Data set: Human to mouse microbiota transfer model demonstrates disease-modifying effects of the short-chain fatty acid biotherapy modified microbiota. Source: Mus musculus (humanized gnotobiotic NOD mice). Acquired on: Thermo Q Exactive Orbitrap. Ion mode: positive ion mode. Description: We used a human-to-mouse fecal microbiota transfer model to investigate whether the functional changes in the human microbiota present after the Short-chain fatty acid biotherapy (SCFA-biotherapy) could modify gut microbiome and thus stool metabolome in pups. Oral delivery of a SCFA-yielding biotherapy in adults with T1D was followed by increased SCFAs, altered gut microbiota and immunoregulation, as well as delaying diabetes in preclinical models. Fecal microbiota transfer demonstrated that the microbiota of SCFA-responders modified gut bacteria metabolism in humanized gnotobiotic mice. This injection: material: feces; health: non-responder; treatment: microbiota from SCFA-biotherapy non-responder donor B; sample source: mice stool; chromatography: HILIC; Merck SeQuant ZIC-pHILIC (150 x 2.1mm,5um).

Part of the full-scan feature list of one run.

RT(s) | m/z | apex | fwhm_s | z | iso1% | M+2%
212 | 312.254 | 4.3e6 | 24 | - | - | -
212 | 415.212 | 4.1e6 | 56 | - | - | -
212 | 597.329 | 2.9e6 | 28 | 1 | 48 | -
212 | 301.275 | 2.7e6 | 26 | - | - | -
212 | 343.228 | 2.5e6 | 40 | - | - | -
212 | 946.528 | 2.3e6 | 28 | 1 | 53 | -
212 | 488.275 | 1.8e6 | 17 | - | - | -
212 | 380.153 | 1.6e6 | 24 | - | - | -
212 | 392.281 | 1.3e6 | 44 | - | - | -
212 | 259.206 | 1.2e6 | 18 | - | - | -
212 | 488.980 | 1.2e6 | 9 | - | - | -
212 | 413.343 | 1.1e6 | 55 | - | - | -
212 | 450.296 | 1.0e6 | 13 | - | - | -
213 | 441.337 | 2.2e6 | 49 | - | - | -
213 | 441.303 | 1.6e6 | 56 | - | - | -
213 | 790.491 | 1.6e6 | 11 | - | - | -
213 | 269.212 | 1.6e6 | 27 | - | - | -
213 | 364.343 | 1.5e6 | 42 | - | - | -
213 | 503.990 | 1.1e6 | 6 | - | - | -
213 | 420.182 | 1.0e6 | 14 | - | - | -
214 | 288.254 | 1.9e6 | 17 | - | - | -
214 | 259.191 | 1.6e6 | 46 | - | - | -
214 | 375.253 | 1.3e6 | 52 | - | - | -
214 | 478.356 | 1.3e6 | 25 | - | - | -
215 | 319.304 | 4.2e6 | 22 | - | - | -
215 | 275.201 | 3.2e6 | 59 | - | - | -
215 | 317.211 | 1.4e6 | 31 | - | - | -
215 | 394.260 | 1.4e6 | 41 | - | - | -
215 | 476.342 | 1.3e6 | 42 | - | - | -
215 | 297.207 | 1.2e6 | 14 | - | - | -
215 | 363.253 | 1.0e6 | 33 | - | - | -
216 | 371.299 | 2.8e6 | 76 | - | - | -
216 | 369.264 | 2.3e6 | 48 | - | - | -
216 | 533.340 | 1.9e6 | 6 | - | - | -
216 | 660.506 | 1.8e6 | 25 | - | - | -
216 | 294.215 | 1.8e6 | 19 | - | - | -
216 | 109.101 | 1.5e6 | 72 | - | - | -
216 | 191.107 | 1.1e6 | 87 | - | - | -
216 | 492.371 | 1.0e6 | 13 | - | - | -
216 | 121.102 | 1.0e6 | 45 | - | - | -
217 | 695.308 | 2.9e6 | 59 | - | - | -
217 | 199.170 | 2.5e6 | 59 | - | - | -
217 | 283.228 | 1.5e6 | 26 | - | - | -
217 | 155.107 | 1.4e6 | 63 | - | - | -
217 | 527.319 | 9.8e5 | 16 | - | - | -
218 | 328.250 | 4.2e6 | 22 | - | - | -
218 | 255.232 | 1.9e6 | 12 | - | - | -
218 | 367.248 | 1.6e6 | 50 | - | - | -
218 | 220.179 | 1.3e6 | 33 | - | - | -
218 | 488.240 | 1.3e6 | 41 | - | - | -
218 | 545.338 | 1.3e6 | 40 | - | - | -
218 | 313.256 | 1.1e6 | 33 | - | - | -
218 | 471.312 | 1.0e6 | 44 | - | - | -
218 | 384.185 | 4.0e6 | 16 | - | - | -
218 | 399.199 | 3.3e6 | 18 | 1 | 30 | -
218 | 305.250 | 1.8e6 | 80 | - | - | -
218 | 123.117 | 1.7e6 | 26 | - | - | -
218 | 416.216 | 1.5e6 | 65 | - | - | -
218 | 312.225 | 1.3e6 | 25 | - | - | -
218 | 431.315 | 1.2e6 | 27 | - | - | -
218 | 473.327 | 1.2e6 | 71 | - | - | -
218 | 455.317 | 1.1e6 | 36 | - | - | -
218 | 336.181 | 1.1e6 | 11 | - | - | -
218 | 547.350 | 1.1e6 | 9 | - | - | -
218 | 548.016 | 9.8e5 | 12 | - | - | -
219 | 261.222 | 3.0e6 | 25 | - | - | -
219 | 724.451 | 1.7e6 | 31 | - | - | -
219 | 325.217 | 1.4e6 | 39 | - | - | -
219 | 416.255 | 1.3e6 | 24 | - | - | -
219 | 280.264 | 1.3e6 | 67 | - | - | -
219 | 355.225 | 1.3e6 | 14 | - | - | -
219 | 555.285 | 1.1e6 | 27 | - | - | -
219 | 243.211 | 1.0e6 | 15 | - | - | -
220 | 277.181 | 3.0e6 | 21 | - | - | -
220 | 526.316 | 2.9e6 | 28 | - | - | -
220 | 376.260 | 1.6e6 | 32 | - | - | -
220 | 279.160 | 1.5e6 | 43 | - | - | -
220 | 680.423 | 1.5e6 | 29 | - | - | -
220 | 95.086 | 1.1e6 | 38 | - | - | -
220 | 661.509 | 1.0e6 | 13 | - | - | -
221 | 388.307 | 3.2e6 | 49 | - | - | -
221 | 149.024 | 1.4e6 | 70 | - | - | -
221 | 494.353 | 1.3e6 | 69 | - | - | -
221 | 296.259 | 1.3e6 | 61 | - | - | -
221 | 404.302 | 1.2e6 | 19 | - | - | -
221 | 475.342 | 1.2e6 | 50 | - | - | -
221 | 542.407 | 1.2e6 | 40 | - | - | -
221 | 335.259 | 1.2e6 | 49 | - | - | -
221 | 507.368 | 1.0e6 | 42 | - | - | -
222 | 724.954 | 1.6e6 | 5 | - | - | -
222 | 421.346 | 1.6e6 | 23 | - | - | -
222 | 533.006 | 1.6e6 | 22 | - | - | -
222 | 392.254 | 1.3e6 | 14 | - | - | -
222 | 658.914 | 1.2e6 | 23 | - | - | -
222 | 503.655 | 1.2e6 | 45 | - | - | -
222 | 251.201 | 1.0e6 | 33 | - | - | -
222 | 547.353 | 9.9e5 | 9 | - | - | -
223 | 236.114 | 4.8e6 | 15 | - | - | -
223 | 410.164 | 3.4e6 | 18 | 1 | 24 | -
223 | 295.192 | 3.2e6 | 15 | - | - | -
223 | 314.241 | 1.3e6 | 25 | - | - | -
223 | 418.167 | 1.1e6 | 20 | - | - | -
223 | 459.629 | 1.1e6 | 19 | - | - | -
223 | 249.185 | 1.0e6 | 89 | - | - | -
224 | 334.296 | 2.4e6 | 23 | - | - | -
224 | 371.279 | 1.8e6 | 37 | - | - | -
224 | 159.066 | 1.5e6 | 12 | - | - | -
224 | 459.313 | 1.3e6 | 74 | - | - | -
224 | 582.344 | 1.2e6 | 13 | - | - | -
224 | 354.174 | 1.2e6 | 10 | - | - | -
224 | 633.353 | 1.1e6 | 50 | - | - | -
225 | 313.202 | 1.7e6 | 18 | - | - | -
225 | 768.477 | 1.4e6 | 41 | - | - | -
225 | 746.465 | 1.3e6 | 34 | - | - | -
225 | 551.346 | 1.3e6 | 18 | - | - | -
225 | 173.118 | 1.3e6 | 24 | - | - | -
225 | 223.170 | 1.2e6 | 67 | - | - | -
225 | 223.097 | 1.0e6 | 22 | - | - | -
225 | 221.154 | 9.9e5 | 82 | - | - | -
226 | 396.148 | 3.5e6 | 14 | 1 | 29 | -
226 | 396.275 | 1.9e6 | 25 | - | - | -
226 | 501.309 | 1.3e6 | 29 | - | - | -
226 | 456.319 | 1.3e6 | 10 | - | - | -
226 | 548.350 | 1.3e6 | 24 | - | - | -
227 | 337.237 | 2.3e6 | 63 | - | - | -
227 | 345.243 | 2.1e6 | 34 | - | - | -
227 | 379.173 | 1.9e6 | 33 | - | - | -
227 | 592.374 | 1.6e6 | 12 | - | - | -
227 | 508.373 | 1.4e6 | 44 | - | - | -
227 | 177.055 | 1.3e6 | 67 | - | - | -
227 | 474.361 | 1.2e6 | 33 | - | - | -
227 | 502.353 | 1.2e6 | 19 | - | - | -
227 | 558.401 | 1.2e6 | 43 | - | - | -
228 | 287.222 | 2.7e6 | 58 | - | - | -
228 | 498.284 | 2.1e6 | 24 | - | - | -
228 | 599.372 | 1.3e6 | 27 | - | - | -
228 | 557.297 | 1.3e6 | 23 | - | - | -
228 | 118.065 | 1.2e6 | 81 | - | - | -
228 | 541.267 | 1.0e6 | 15 | - | - | -
228 | 550.343 | 4.0e6 | 22 | - | - | -
228 | 702.402 | 3.2e6 | 30 | - | - | -
228 | 300.290 | 2.1e6 | 74 | - | - | -
228 | 213.149 | 1.5e6 | 80 | - | - | -
229 | 484.268 | 4.4e6 | 25 | - | - | -
229 | 337.213 | 2.7e6 | 14 | - | - | -
229 | 318.273 | 2.2e6 | 16 | - | - | -
229 | 326.233 | 2.0e6 | 17 | - | - | -
229 | 636.400 | 1.9e6 | 41 | 2 | 71 | -
229 | 341.211 | 1.5e6 | 63 | - | - | -
229 | 450.359 | 1.4e6 | 43 | - | - | -
229 | 680.927 | 1.4e6 | 23 | - | - | -
229 | 647.510 | 1.4e6 | 17 | - | - | -
229 | 382.169 | 1.3e6 | 22 | - | - | -
229 | 384.214 | 1.1e6 | 14 | - | - | -
230 | 524.371 | 5.1e6 | 57 | - | - | -
230 | 469.333 | 2.5e6 | 32 | 1 | 29 | -
230 | 317.245 | 1.7e6 | 19 | - | - | -
230 | 319.191 | 1.5e6 | 61 | - | - | -
230 | 397.313 | 1.2e6 | 80 | - | - | -
231 | 158.154 | 2.8e6 | 27 | - | - | -
231 | 703.411 | 1.5e6 | 29 | - | - | -
231 | 467.303 | 1.2e6 | 43 | 2 | 70 | -
231 | 514.367 | 1.1e6 | 21 | - | - | -
231 | 740.464 | 1.1e6 | 38 | - | - | -
231 | 512.362 | 1.0e6 | 27 | - | - | -
232 | 569.342 | 3.3e6 | 44 | - | - | -
232 | 358.271 | 2.5e6 | 17 | - | - | -
232 | 445.290 | 2.1e6 | 42 | - | - | -
232 | 358.132 | 1.6e6 | 20 | - | - | -
232 | 255.160 | 1.6e6 | 60 | - | - | -
232 | 702.940 | 1.3e6 | 44 | - | - | -
232 | 119.086 | 1.2e6 | 78 | - | - | -
233 | 378.239 | 2.6e6 | 19 | - | - | -
233 | 464.314 | 2.0e6 | 55 | - | - | -
234 | 149.133 | 1.2e6 | 78 | - | - | -
234 | 347.316 | 1.2e6 | 75 | - | - | -
234 | 555.353 | 1.1e6 | 7 | - | - | -
235 | 570.359 | 2.6e6 | 45 | - | - | -
235 | 401.268 | 2.2e6 | 56 | - | - | -
235 | 286.275 | 1.3e6 | 30 | - | - | -
235 | 488.980 | 1.2e6 | 19 | - | - | -
235 | 481.350 | 1.0e6 | 29 | - | - | -
235 | 509.384 | 1.0e6 | 10 | - | - | -
236 | 553.340 | 2.9e6 | 47 | - | - | -
236 | 614.386 | 1.5e6 | 23 | 2 | 66 | -
236 | 784.490 | 1.3e6 | 21 | - | - | -
236 | 658.914 | 1.1e6 | 11 | - | - | -
236 | 262.202 | 1.0e6 | 13 | - | - | -
237 | 414.194 | 2.9e6 | 16 | - | - | -
237 | 544.342 | 2.0e6 | 42 | - | - | -
237 | 542.326 | 1.6e6 | 30 | - | - | -
237 | 133.102 | 1.1e6 | 39 | - | - | -
237 | 506.354 | 1.0e6 | 23 | - | - | -
237 | 257.175 | 9.9e5 | 23 | - | - | -
237 | 303.230 | 2.9e6 | 51 | - | - | -
237 | 525.377 | 2.0e6 | 51 | - | - | -
237 | 426.358 | 1.8e6 | 35 | - | - | -
237 | 406.235 | 1.7e6 | 21 | - | - | -
237 | 217.108 | 1.5e6 | 25 | - | - | -
237 | 249.149 | 1.5e6 | 47 | - | - | -
237 | 425.343 | 1.4e6 | 76 | - | - | -
238 | 151.097 | 2.3e6 | 14 | - | - | -
238 | 585.291 | 2.1e6 | 42 | - | - | -
238 | 423.275 | 1.6e6 | 31 | - | - | -
238 | 452.323 | 1.4e6 | 7 | - | - | -
238 | 431.315 | 1.4e6 | 19 | - | - | -
238 | 448.344 | 1.3e6 | 51 | - | - | -
238 | 573.298 | 1.2e6 | 40 | - | - | -
239 | 480.308 | 2.0e6 | 45 | - | - | -
239 | 658.412 | 1.7e6 | 42 | - | - | -
239 | 400.179 | 1.2e6 | 23 | - | - | -
239 | 590.312 | 1.1e6 | 4 | - | - | -
239 | 407.280 | 9.9e5 | 7 | - | - | -
240 | 424.342 | 1.8e6 | 43 | - | - | -
240 | 482.324 | 1.7e6 | 58 | - | - | -
241 | 363.196 | 2.3e6 | 26 | - | - | -
241 | 608.387 | 2.1e6 | 25 | - | - | -
241 | 483.365 | 1.3e6 | 51 | - | - | -
241 | 478.256 | 1.2e6 | 28 | - | - | -
241 | 429.307 | 1.1e6 | 16 | - | - | -
242 | 271.228 | 2.7e6 | 21 | - | - | -
242 | 412.179 | 2.7e6 | 23 | 1 | 28 | -
242 | 353.208 | 1.4e6 | 33 | - | - | -
242 | 322.275 | 1.2e6 | 71 | - | - | -
242 | 358.300 | 1.2e6 | 5 | - | - | -
242 | 207.139 | 1.0e6 | 12 | - | - | -
243 | 234.149 | 3.6e6 | 17 | - | - | -
243 | 584.325 | 3.0e6 | 28 | - | - | -
243 | 480.345 | 2.4e6 | 47 | - | - | -
243 | 264.181 | 2.3e6 | 23 | - | - | -
243 | 398.327 | 2.2e6 | 44 | - | - | -
243 | 478.293 | 2.0e6 | 50 | - | - | -
243 | 373.259 | 1.0e6 | 14 | - | - | -
244 | 344.258 | 4.2e6 | 23 | 1 | 21 | -
244 | 442.378 | 2.3e6 | 68 | - | - | -
244 | 289.238 | 2.0e6 | 16 | - | - | -
244 | 361.238 | 1.3e6 | 70 | - | - | -
244 | 459.382 | 1.1e6 | 62 | - | - | -
244 | 436.245 | 1.1e6 | 42 | - | - | -
244 | 472.351 | 1.0e6 | 17 | - | - | -
245 | 288.290 | 4.4e6 | 52 | - | - | -
245 | 348.275 | 4.3e6 | 15 | - | - | -
245 | 228.196 | 3.1e6 | 52 | - | - | -
245 | 163.133 | 3.1e6 | 17 | - | - | -
245 | 291.174 | 1.4e6 | 14 | - | - | -
245 | 429.206 | 1.3e6 | 23 | - | - | -
245 | 415.291 | 1.3e6 | 25 | - | - | -
245 | 456.357 | 1.2e6 | 45 | - | - | -
245 | 842.487 | 1.1e6 | 25 | - | - | -
245 | 287.198 | 1.0e6 | 26 | - | - | -
245 | 378.313 | 1.0e6 | 39 | - | - | -
245 | 415.322 | 1.0e6 | 24 | - | - | -
246 | 589.302 | 2.4e6 | 40 | - | - | -
246 | 652.412 | 2.0e6 | 30 | - | - | -
246 | 253.217 | 1.7e6 | 42 | - | - | -
246 | 246.171 | 1.2e6 | 13 | - | - | -
246 | 668.436 | 1.2e6 | 15 | - | - | -
246 | 343.285 | 9.8e5 | 32 | - | - | -
247 | 482.361 | 4.5e6 | 47 | - | - | -
247 | 521.343 | 2.6e6 | 51 | - | - | -
247 | 352.224 | 1.8e6 | 22 | - | - | -
247 | 696.436 | 1.7e6 | 31 | - | - | -
247 | 339.253 | 2.9e6 | 68 | - | - | -
247 | 323.259 | 1.9e6 | 77 | - | - | -
247 | 304.285 | 1.4e6 | 40 | - | - | -
248 | 333.264 | 4.5e6 | 19 | - | - | -
248 | 533.298 | 2.3e6 | 23 | - | - | -
248 | 564.360 | 2.1e6 | 18 | - | - | -
248 | 379.246 | 1.9e6 | 22 | - | - | -
248 | 289.214 | 1.5e6 | 25 | - | - | -
248 | 399.328 | 1.4e6 | 70 | - | - | -
248 | 828.518 | 1.1e6 | 33 | - | - | -
248 | 247.155 | 1.0e6 | 23 | - | - | -
249 | 841.482 | 2.1e6 | 42 | - | - | -
249 | 309.280 | 1.3e6 | 63 | - | - | -
249 | 347.260 | 1.1e6 | 63 | - | - | -
249 | 197.118 | 1.1e6 | 23 | - | - | -
250 | 422.314 | 2.7e6 | 6 | - | - | -
250 | 352.252 | 1.0e6 | 5 | - | - | -
251 | 422.309 | 3.5e6 | 17 | - | - | -
251 | 438.299 | 2.4e6 | 51 | - | - | -
251 | 374.230 | 1.7e6 | 23 | - | - | -
251 | 357.206 | 1.6e6 | 41 | - | - | -
251 | 400.342 | 1.2e6 | 42 | - | - | -
251 | 427.293 | 1.2e6 | 33 | - | - | -
251 | 387.217 | 1.0e6 | 15 | - | - | -
252 | 441.203 | 1.6e6 | 23 | - | - | -
252 | 364.224 | 1.5e6 | 42 | - | - | -
252 | 358.297 | 1.3e6 | 30 | - | - | -
252 | 414.260 | 1.2e6 | 22 | - | - | -
252 | 585.332 | 1.1e6 | 31 | - | - | -
252 | 471.312 | 1.0e6 | 16 | - | - | -
253 | 346.259 | 4.0e6 | 40 | - | - | -
253 | 341.269 | 2.5e6 | 49 | - | - | -
253 | 652.364 | 2.3e6 | 36 | - | - | -
253 | 316.322 | 1.7e6 | 51 | - | - | -
253 | 335.222 | 1.6e6 | 44 | - | - | -
253 | 519.283 | 1.1e6 | 37 | - | - | -
253 | 345.182 | 1.1e6 | 16 | - | - | -
253 | 135.117 | 1.0e6 | 76 | - | - | -
253 | 313.201 | 1.0e6 | 16 | - | - | -
254 | 423.362 | 2.0e6 | 81 | - | - | -
254 | 244.191 | 1.9e6 | 16 | - | - | -
254 | 498.346 | 1.5e6 | 42 | - | - | -
254 | 427.266 | 1.3e6 | 33 | - | - | -
255 | 359.279 | 2.0e6 | 53 | - | - | -
256 | 476.307 | 2.6e6 | 20 | - | - | -
256 | 226.181 | 1.9e6 | 39 | - | - | -
256 | 353.232 | 1.8e6 | 44 | - | - | -
256 | 494.322 | 1.7e6 | 43 | - | - | -
256 | 489.358 | 1.4e6 | 54 | - | - | -
256 | 464.242 | 1.1e6 | 26 | - | - | -
256 | 658.914 | 1.1e6 | 11 | - | - | -
256 | 642.420 | 1.5e6 | 32 | - | - | -
256 | 505.374 | 1.4e6 | 16 | - | - | -
256 | 609.472 | 1.0e6 | 5 | - | - | -
256 | 133.102 | 1.0e6 | 14 | - | - | -
257 | 455.298 | 4.1e6 | 44 | - | - | -
257 | 452.277 | 1.8e6 | 42 | - | - | -
258 | 355.248 | 1.6e6 | 42 | - | - | -
258 | 567.319 | 1.3e6 | 41 | - | - | -
258 | 344.280 | 1.3e6 | 34 | - | - | -
258 | 485.327 | 1.1e6 | 26 | - | - | -
258 | 386.217 | 1.0e6 | 28 | - | - | -
259 | 335.163 | 1.9e6 | 21 | - | - | -
259 | 284.295 | 1.2e6 | 79 | - | - | -
259 | 373.259 | 1.2e6 | 17 | - | - | -
259 | 462.260 | 1.2e6 | 41 | - | - | -
259 | 438.261 | 1.0e6 | 7 | - | - | -
260 | 330.240 | 2.5e6 | 29 | - | - | -
260 | 680.519 | 2.2e6 | 48 | - | - | -
260 | 595.341 | 1.6e6 | 27 | - | - | -
260 | 401.269 | 1.4e6 | 19 | - | - | -
260 | 506.310 | 1.1e6 | 29 | - | - | -
260 | 339.194 | 1.1e6 | 36 | - | - | -
261 | 440.361 | 3.7e6 | 75 | - | - | -
261 | 282.280 | 2.8e6 | 77 | - | - | -
261 | 313.177 | 2.3e6 | 24 | - | - | -
261 | 432.281 | 2.2e6 | 30 | - | - | -
261 | 433.332 | 1.8e6 | 69 | - | - | -
261 | 307.264 | 1.8e6 | 60 | - | - | -
261 | 343.297 | 1.2e6 | 24 | - | - | -
262 | 412.270 | 2.4e6 | 53 | - | - | -
262 | 376.224 | 2.2e6 | 33 | - | - | -
262 | 375.217 | 1.8e6 | 59 | - | - | -
262 | 360.214 | 1.3e6 | 16 | - | - | -
262 | 256.264 | 1.2e6 | 71 | - | - | -
262 | 181.123 | 1.1e6 | 104 | - | - | -
263 | 455.352 | 4.7e6 | 56 | - | - | -
263 | 388.254 | 1.4e6 | 14 | - | - | -
264 | 471.347 | 3.3e6 | 42 | - | - | -
264 | 473.363 | 3.1e6 | 42 | - | - | -
264 | 385.213 | 2.7e6 | 29 | - | - | -
264 | 487.343 | 2.4e6 | 31 | - | - | -
264 | 422.315 | 2.0e6 | 5 | - | - | -
264 | 325.274 | 1.9e6 | 70 | - | - | -
264 | 458.373 | 1.7e6 | 51 | - | - | -
264 | 340.259 | 1.4e6 | 15 | - | - | -
264 | 503.338 | 1.4e6 | 46 | - | - | -
264 | 405.264 | 1.1e6 | 13 | - | - | -
265 | 413.175 | 2.2e6 | 30 | - | - | -
265 | 343.187 | 1.5e6 | 23 | - | - | -
265 | 628.403 | 1.3e6 | 24 | - | - | -
265 | 462.262 | 1.1e6 | 15 | - | - | -
266 | 303.171 | 4.5e6 | 24 | 1 | 27 | 16
266 | 555.311 | 1.5e6 | 36 | - | - | -
266 | 603.304 | 1.5e6 | 43 | - | - | -
266 | 456.299 | 1.2e6 | 37 | - | - | -
267 | 324.218 | 1.4e6 | 24 | - | - | -
267 | 442.352 | 1.2e6 | 33 | - | - | -
267 | 338.208 | 1.2e6 | 27 | - | - | -
268 | 429.269 | 1.5e6 | 44 | - | - | -
268 | 842.485 | 1.1e6 | 10 | - | - | -
269 | 398.181 | 1.9e6 | 18 | - | - | -
269 | 377.232 | 1.9e6 | 52 | - | - | -
269 | 351.216 | 1.5e6 | 24 | - | - | -
269 | 466.324 | 1.5e6 | 59 | - | - | -
269 | 289.294 | 1.1e6 | 45 | - | - | -
269 | 279.159 | 1.1e6 | 28 | - | - | -
270 | 457.335 | 3.3e6 | 26 | - | - | -
270 | 422.311 | 2.2e6 | 11 | - | - | -
270 | 361.295 | 1.9e6 | 28 | - | - | -
270 | 386.291 | 1.9e6 | 23 | - | - | -
270 | 400.180 | 1.0e6 | 14 | - | - | -
271 | 375.275 | 2.1e6 | 34 | - | - | -
271 | 394.228 | 1.9e6 | 46 | - | - | -
271 | 471.282 | 1.7e6 | 26 | - | - | -
271 | 386.252 | 1.7e6 | 44 | - | - | -
271 | 368.280 | 1.3e6 | 46 | - | - | -
271 | 407.204 | 1.3e6 | 19 | - | - | -
271 | 267.160 | 1.1e6 | 25 | - | - | -
271 | 600.322 | 9.8e5 | 13 | - | - | -
272 | 342.239 | 1.5e6 | 18 | - | - | -
272 | 315.194 | 1.4e6 | 45 | - | - | -
272 | 429.206 | 1.2e6 | 22 | - | - | -
272 | 333.207 | 1.2e6 | 52 | - | - | -
273 | 553.295 | 1.8e6 | 28 | - | - | -
274 | 204.124 | 1.8e6 | 9 | - | - | -
274 | 458.345 | 1.5e6 | 27 | - | - | -
274 | 325.154 | 1.3e6 | 14 | - | - | -
